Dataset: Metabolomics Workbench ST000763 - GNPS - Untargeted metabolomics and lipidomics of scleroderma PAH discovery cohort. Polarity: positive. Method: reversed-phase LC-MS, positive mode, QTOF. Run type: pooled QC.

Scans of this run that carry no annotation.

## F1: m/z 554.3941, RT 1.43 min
(496.3392,100.0); (184.0727,48.5); (554.3931,13.3); (478.3273,6.6);
(413.2630,1.6); (494.7693,1.0); (124.9979,1.0)

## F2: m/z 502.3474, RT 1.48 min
(502.3507,100.0); (443.2787,35.9); (485.3549,22.3); (313.2774,11.5);
(484.2857,6.8); (319.2838,6.0); (104.1084,4.5); (359.2060,3.1);
(291.2262,2.5); (161.0175,2.3); (131.0097,2.1); (361.2709,2.1);
(319.3001,1.9); (485.2761,1.6); (203.1828,1.6); (71.0890,1.5);
(399.2445,1.5); (319.2661,1.3); (133.0885,1.3); (485.2916,1.2);
(119.0921,1.2); (189.1633,0.5)

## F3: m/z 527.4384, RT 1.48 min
(184.0699,100.0); (386.2732,96.6); (104.1106,83.6); (184.0776,66.7);
(469.1467,35.5)

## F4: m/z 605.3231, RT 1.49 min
(605.3237,100.0); (547.3632,92.0); (184.0730,33.1); (547.3445,19.0);
(59.0617,18.1); (534.2896,7.5)

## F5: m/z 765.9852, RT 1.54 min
(518.3195,100.0); (459.2456,31.8); (765.9907,25.2); (519.3254,8.1);
(459.2762,2.6); (104.1037,1.8); (104.1135,1.8)

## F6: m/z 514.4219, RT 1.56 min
(514.4223,100.0); (100.1143,17.0); (329.2194,15.7); (443.3928,11.5);
(329.2027,9.9); (327.2003,9.9); (119.0825,9.7); (328.2078,9.1);
(135.0885,5.3); (83.0890,5.0); (223.1387,4.1); (497.3948,4.1);
(133.0851,3.7); (177.1106,3.6); (100.1263,2.7); (89.0602,2.6);
(328.1911,2.5)

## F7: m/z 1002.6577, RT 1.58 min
(1002.6569,100.0); (991.6680,23.1); (496.3405,8.6); (518.3214,5.0);
(754.9791,1.9); (478.3337,1.4); (510.3551,0.9); (534.2978,0.9);
(459.2430,0.8); (910.5320,0.6); (184.0717,0.6); (104.1070,0.5);
(497.3530,0.5)

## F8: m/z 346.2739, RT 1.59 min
(329.0139,100.0); (98.9853,81.1); (329.0005,58.6); (251.0045,51.7);
(174.9909,40.9); (302.0321,34.0); (176.9971,31.8); (242.0071,16.9);
(214.0570,15.9); (329.0869,15.8); (284.0135,14.7); (253.0027,12.1);
(252.9899,8.6); (329.2592,7.9); (80.9715,7.8); (113.1131,6.9);
(99.0963,4.3)

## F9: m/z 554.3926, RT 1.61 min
(496.3409,100.0); (184.0740,14.4); (554.3941,12.2); (478.3320,8.3);
(104.1088,3.3)

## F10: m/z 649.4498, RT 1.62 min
(649.4456,100.0); (649.4578,49.3); (184.0718,16.0)

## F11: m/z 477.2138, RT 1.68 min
(435.1734,100.0); (229.0004,72.9); (183.0447,36.4); (379.1078,32.7);
(165.0337,17.6); (117.0107,5.0); (361.1112,4.4); (147.0218,4.2);
(434.2400,2.4)

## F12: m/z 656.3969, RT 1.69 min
(656.3980,100.0); (421.2041,12.1); (100.1121,5.6); (419.1948,3.6);
(639.2771,3.3); (557.2922,3.1); (557.3073,3.1); (289.1536,3.0);
(269.1259,2.1); (119.0798,1.9); (119.0884,1.6); (620.3453,1.1)
